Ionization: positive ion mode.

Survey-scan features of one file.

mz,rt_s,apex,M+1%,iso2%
505.437,1002,9.1e1,-,-
532.476,1002,8.3e1,-,-
150.031,1002,5.9e1,-,-
597.613,1002,3.2e1,-,-
432.357,1002,3.0e1,-,-
424.365,1003,1.1e2,-,-
568.574,1003,9.8e1,-,-
633.572,1003,9.4e1,-,-
663.476,1003,6.5e1,-,-
381.321,1003,6.0e1,-,-
488.401,1003,6.0e1,-,-
760.571,1003,5.0e1,-,-
747.579,1003,4.8e1,-,-
711.579,1003,4.5e1,-,-
688.675,1003,4.5e1,-,-
517.438,1003,1.2e2,-,-
783.590,1003,1.1e2,-,-
422.360,1003,8.8e1,-,-
661.492,1003,8.7e1,-,-
784.581,1003,7.2e1,-,-
425.371,1003,7.0e1,-,-
421.346,1003,5.9e1,-,-
674.502,1003,4.6e1,-,-
394.328,1004,1.1e2,-,-
543.442,1004,1.0e2,-,-
702.545,1004,1.0e2,-,-
465.407,1004,9.6e1,-,-
506.462,1004,8.9e1,-,-
690.671,1004,7.0e1,-,-
377.308,1004,6.4e1,-,-
457.349,1004,5.8e1,-,-
102.092,1004,5.0e1,-,-
697.586,1004,4.8e1,-,-
483.421,1004,1.1e2,-,-
622.614,1004,1.0e2,-,-
588.546,1004,1.0e2,-,-
513.425,1004,1.0e2,-,-
475.390,1004,1.0e2,-,-
509.477,1004,9.2e1,-,-
461.380,1004,8.9e1,-,-
541.462,1004,8.8e1,-,-
515.422,1004,7.8e1,-,-
924.268,1004,5.5e1,-,-
429.320,1004,5.5e1,-,-
717.550,1004,4.1e1,-,-
833.244,1004,3.3e1,-,-
537.503,1005,1.1e2,-,-
598.505,1005,8.5e1,-,-
577.542,1005,8.0e1,-,-
504.439,1005,7.6e1,-,-
597.517,1005,6.5e1,-,-
403.310,1005,4.9e1,-,-
498.499,1005,4.7e1,-,-
926.274,1005,4.5e1,-,-
182.188,1005,3.1e1,-,-
535.484,1005,1.1e2,-,-
626.541,1005,9.7e1,-,-
610.629,1005,7.5e1,-,-
540.437,1005,6.4e1,-,-
577.398,1005,6.1e1,-,-
434.370,1005,4.3e1,-,-
479.421,1006,1.0e2,-,-
523.489,1006,9.1e1,-,-
502.414,1006,7.1e1,-,-
596.496,1006,5.7e1,-,-
405.322,1006,4.6e1,-,-
927.265,1006,3.3e1,82,-
632.600,1006,1.2e2,-,-
551.528,1006,8.8e1,-,-
599.513,1006,8.7e1,-,-
641.550,1006,7.5e1,-,-
624.642,1006,6.6e1,-,-
672.522,1006,5.4e1,-,-
789.611,1006,5.1e1,-,-
704.686,1006,5.0e1,-,-
925.275,1006,4.4e1,-,-
431.330,1006,3.8e1,-,-
602.560,1007,1.1e2,-,-
605.550,1007,1.0e2,-,-
636.633,1007,1.0e2,-,-
451.399,1007,1.0e2,-,-
554.555,1007,9.4e1,-,-
650.650,1007,8.6e1,-,-
674.640,1007,6.7e1,-,-
617.568,1007,6.2e1,-,-
834.236,1007,3.2e1,-,-
545.462,1007,9.5e1,-,-
669.554,1007,7.3e1,-,-
433.350,1007,5.6e1,-,-
686.653,1007,5.0e1,-,-
729.591,1007,4.8e1,-,-
666.700,1007,4.6e1,-,-
924.282,1007,4.2e1,-,-
409.356,1007,4.0e1,-,-
444.343,1007,4.0e1,-,-
702.552,1008,1.1e2,-,-
487.383,1008,1.1e2,-,-
394.339,1008,8.4e1,-,-
615.182,1008,6.7e1,-,-
668.593,1008,6.6e1,-,-
595.491,1008,5.6e1,-,-
516.439,1008,5.4e1,-,-
661.500,1008,5.0e1,-,-
654.215,1008,5.0e1,-,-
631.550,1008,1.0e2,-,-
636.621,1008,1.0e2,-,-
563.526,1008,9.7e1,-,-
560.511,1008,9.7e1,-,-
589.532,1008,9.4e1,-,-
664.654,1008,9.2e1,-,-
596.607,1008,8.8e1,-,-
411.358,1008,7.8e1,-,-
567.565,1008,6.6e1,-,-
688.655,1008,5.7e1,-,-
832.248,1008,5.6e1,-,-
705.506,1008,4.9e1,-,-
470.466,1008,3.7e1,-,-
352.299,1008,3.5e1,-,-
393.310,1009,1.1e2,-,-
510.495,1009,9.5e1,-,-
453.399,1009,7.0e1,-,-
367.307,1009,5.8e1,-,-
555.564,1009,4.1e1,-,-
628.200,1009,3.7e1,-,-
568.576,1009,9.4e1,-,-
507.459,1009,9.3e1,-,-
569.469,1009,9.0e1,-,-
217.106,1009,7.8e1,-,-
707.504,1009,5.7e1,52,-
412.381,1009,4.6e1,-,-
727.629,1009,4.3e1,-,-
182.193,1009,3.4e1,-,-
229.142,1009,3.3e1,-,-
441.360,1010,1.2e2,-,-
506.461,1010,9.7e1,-,-
436.386,1010,7.6e1,-,-
832.648,1010,4.3e1,-,-
195.124,1010,4.2e1,-,-
385.296,1010,4.2e1,-,-
704.702,1010,4.1e1,-,-
273.167,1010,8.8e1,-,-
505.445,1010,8.1e1,-,-
481.437,1010,7.9e1,-,-
579.560,1010,7.8e1,-,-
671.569,1010,7.8e1,-,-
681.575,1010,5.9e1,-,-
713.609,1010,5.5e1,-,-
788.622,1010,5.3e1,-,-
447.354,1011,1.0e2,-,-
510.492,1011,9.8e1,-,-
549.510,1011,9.8e1,-,-
698.601,1011,8.6e1,-,-
701.580,1011,7.8e1,-,-
555.458,1011,7.3e1,-,-
544.476,1011,7.2e1,-,-
567.476,1011,6.2e1,-,-
422.360,1011,5.9e1,-,-
638.660,1011,5.5e1,-,-
407.330,1011,5.5e1,-,-
790.601,1011,5.1e1,-,-
355.291,1011,4.6e1,-,-
444.340,1011,4.2e1,-,-
384.355,1011,3.1e1,-,-
588.536,1011,1.2e2,-,-
535.490,1011,1.1e2,-,-
559.477,1011,1.1e2,-,-
413.278,1011,1.0e2,-,-
746.577,1011,8.1e1,-,-
453.406,1011,7.9e1,-,-
504.444,1011,7.7e1,-,-
443.341,1011,7.6e1,-,-
643.547,1011,7.5e1,-,-
667.571,1011,6.7e1,-,-
715.596,1011,5.8e1,-,-
403.300,1011,5.4e1,-,-
369.317,1011,4.7e1,-,-
420.361,1011,4.0e1,-,-
597.620,1011,3.8e1,-,-
702.698,1011,3.7e1,-,-
684.574,1012,1.1e2,-,-
569.478,1012,1.0e2,-,-
519.457,1012,9.8e1,-,-
585.491,1012,9.5e1,-,-
436.382,1012,8.8e1,-,-
619.592,1012,8.5e1,-,-
313.235,1012,7.4e1,-,-
676.664,1012,7.4e1,-,-
661.483,1012,4.6e1,-,-
832.635,1012,4.5e1,-,-
674.495,1012,3.9e1,-,-
495.352,1012,3.8e1,-,-
416.306,1012,3.1e1,-,-
702.545,1012,1.0e2,-,-
630.590,1012,9.8e1,-,-
477.415,1012,9.6e1,-,-
463.394,1012,8.8e1,-,-
554.563,1012,8.8e1,-,-
530.448,1012,8.1e1,-,-
690.661,1012,7.2e1,-,-
486.393,1012,6.7e1,-,-
313.239,1012,6.6e1,-,-
433.353,1012,5.6e1,-,-
711.605,1012,5.4e1,-,-
103.959,1012,3.3e1,-,-
473.368,1013,8.1e1,-,-
568.586,1013,7.8e1,-,-
466.421,1013,7.3e1,-,-
382.326,1013,4.4e1,-,-
791.597,1013,3.9e1,-,-
322.290,1013,3.5e1,-,-
496.453,1013,1.2e2,-,-
686.596,1013,1.0e2,-,-
380.323,1013,9.1e1,-,-
497.471,1013,6.8e1,-,-
381.321,1013,6.0e1,-,-
397.342,1013,5.7e1,-,-
352.306,1013,3.9e1,-,-
649.645,1014,6.2e1,-,-
471.369,1014,5.5e1,-,-
725.606,1014,5.2e1,-,-
760.584,1014,5.0e1,-,-
672.650,1014,4.8e1,-,-
527.435,1014,1.2e2,-,-
273.167,1014,9.6e1,-,-
701.592,1014,9.3e1,-,-
413.272,1014,8.6e1,-,-
554.469,1014,6.4e1,-,-
405.314,1014,6.2e1,-,-
695.609,1014,5.2e1,-,-
555.577,1014,4.2e1,-,-
366.320,1015,1.1e2,-,-
851.260,1015,9.1e1,-,-
852.264,1015,8.9e1,51,-
504.431,1015,8.8e1,-,-
450.398,1015,8.8e1,-,-
478.425,1015,7.9e1,-,-
102.091,1015,6.2e1,-,-
377.305,1015,5.2e1,-,-
793.598,1015,4.4e1,-,-
864.269,1015,4.3e1,-,-
761.603,1015,3.5e1,-,-
373.237,1015,3.2e1,-,-
441.366,1015,1.2e2,-,-
728.601,1015,8.9e1,-,-
489.416,1015,7.8e1,-,-
411.353,1015,6.4e1,-,-
448.383,1015,5.2e1,-,-
625.210,1015,4.2e1,-,-
359.245,1015,3.9e1,-,-
772.600,1015,3.6e1,-,-
733.549,1015,3.2e1,-,-
850.258,1016,1.0e2,-,-
568.576,1016,9.2e1,-,-
481.436,1016,8.9e1,-,-
540.543,1016,8.8e1,-,-
511.495,1016,6.9e1,-,-
526.534,1016,6.1e1,-,-
754.642,1016,5.2e1,-,-
395.337,1016,5.1e1,-,-
336.290,1016,4.9e1,-,-
444.349,1016,4.2e1,-,-
659.540,1016,1.2e2,-,-
642.561,1016,1.2e2,-,-
535.503,1016,9.6e1,-,-
742.611,1016,6.6e1,-,-
553.182,1016,4.5e1,-,-
718.706,1016,4.3e1,-,-
551.186,1017,1.1e2,-,-
519.143,1017,1.0e2,54,50
619.577,1017,1.0e2,-,-
492.448,1017,8.7e1,-,-
639.549,1017,8.1e1,-,-
567.558,1017,7.8e1,-,-
501.406,1017,7.2e1,-,-
367.313,1017,6.3e1,-,-
558.102,1017,5.9e1,-,-
354.291,1017,5.9e1,-,-
702.680,1017,4.7e1,-,-
425.215,1017,4.0e1,-,-
611.191,1017,1.2e2,-,-
519.140,1017,1.1e2,48,45
539.527,1017,9.7e1,-,-
662.642,1017,9.6e1,-,-
648.636,1017,9.1e1,-,-
557.099,1017,8.7e1,-,-
552.186,1017,7.2e1,-,-
462.398,1017,6.7e1,-,-
702.552,1018,1.1e2,-,-
636.640,1018,1.1e2,35,-
533.474,1018,9.8e1,-,-
664.651,1018,9.3e1,-,-
595.482,1018,6.5e1,-,-
514.429,1018,6.1e1,-,-
402.296,1018,5.9e1,-,-
499.406,1018,1.0e2,-,-
503.422,1018,1.0e2,-,-
597.501,1018,9.2e1,-,-
443.337,1018,9.1e1,-,-
515.432,1018,9.0e1,-,-
463.400,1018,8.6e1,-,-
672.537,1018,8.1e1,-,-
495.456,1018,8.0e1,-,-
685.584,1018,7.4e1,-,-
408.360,1018,6.1e1,-,-
448.388,1018,5.8e1,-,-
368.309,1018,5.2e1,-,-
543.450,1019,1.0e2,-,-
545.477,1019,9.8e1,-,-
599.520,1019,8.4e1,-,-
661.619,1019,7.9e1,-,-
738.484,1019,4.4e1,-,-
585.482,1019,1.2e2,-,-
455.384,1019,1.1e2,-,-
789.480,1019,9.5e1,-,-
688.649,1019,7.2e1,-,-
446.337,1019,5.7e1,-,-
624.213,1019,4.3e1,-,-
613.197,1019,4.2e1,-,-
229.141,1019,3.3e1,-,-
615.504,1020,1.2e2,-,-
477.415,1020,9.9e1,-,-
770.492,1020,6.0e1,-,-
409.361,1020,3.8e1,-,-
650.640,1020,1.0e2,-,-
760.600,1020,5.8e1,-,-
694.632,1020,5.4e1,-,-
395.333,1020,5.1e1,-,-
382.335,1020,4.2e1,-,-
621.596,1021,8.2e1,-,-
471.375,1021,6.5e1,-,-
707.502,1021,5.5e1,-,-
832.245,1021,5.4e1,-,-
369.313,1021,4.1e1,-,-
704.225,1021,1.1e2,-,-
605.565,1021,1.0e2,-,-
480.438,1021,9.0e1,-,-
674.640,1021,8.8e1,-,-
716.238,1021,8.4e1,-,-
747.572,1021,5.5e1,-,-
647.581,1022,9.9e1,-,-
481.432,1022,9.9e1,-,-
539.523,1022,8.6e1,-,-
744.592,1022,8.6e1,70,-
788.608,1022,5.3e1,-,-
426.390,1022,4.9e1,-,-
834.258,1022,4.5e1,-,-
657.562,1022,1.2e2,-,-
492.439,1022,1.1e2,-,-
714.618,1022,8.5e1,-,-
696.611,1022,8.5e1,-,-
415.307,1022,8.3e1,-,-
497.479,1022,6.0e1,-,-
575.427,1022,5.7e1,-,-
906.721,1022,4.2e1,-,-
506.464,1023,1.1e2,-,-
465.413,1023,1.1e2,-,-
515.423,1023,1.0e2,-,-
530.452,1023,9.4e1,-,-
664.668,1023,9.0e1,-,-
567.568,1023,8.7e1,-,-
526.527,1023,8.7e1,-,-
407.338,1023,8.3e1,-,-
322.307,1023,7.9e1,-,-
453.412,1023,7.8e1,-,-
392.300,1023,7.4e1,-,-
266.172,1023,5.5e1,-,-
674.486,1023,5.4e1,-,-
193.159,1023,5.2e1,-,-
621.419,1023,3.9e1,-,-
613.525,1023,1.2e2,-,-
569.476,1023,1.2e2,-,-
599.511,1023,1.2e2,-,-
463.395,1023,1.2e2,-,-
489.408,1023,1.1e2,-,-
703.558,1023,1.1e2,-,-
517.437,1023,1.1e2,-,-
701.585,1023,9.3e1,-,-
464.414,1023,9.2e1,-,-
697.597,1023,9.1e1,-,-
669.561,1023,8.3e1,-,-
511.487,1023,8.3e1,-,-
405.321,1023,8.0e1,-,-
486.394,1023,7.2e1,-,-
433.353,1023,6.7e1,-,-
384.352,1023,6.6e1,-,-
713.625,1023,6.5e1,-,-
498.504,1023,6.1e1,-,-
460.368,1023,5.8e1,-,-
226.179,1023,5.5e1,-,-
431.335,1023,5.0e1,-,-
741.635,1023,4.8e1,-,-
768.674,1023,4.5e1,-,-
484.495,1023,3.5e1,-,-
732.736,1023,3.4e1,-,-
616.474,1024,1.2e2,-,-
641.555,1024,1.0e2,-,-
746.579,1024,9.9e1,-,-
544.473,1024,8.3e1,-,-
381.326,1024,7.5e1,-,-
636.631,1024,1.2e2,-,-
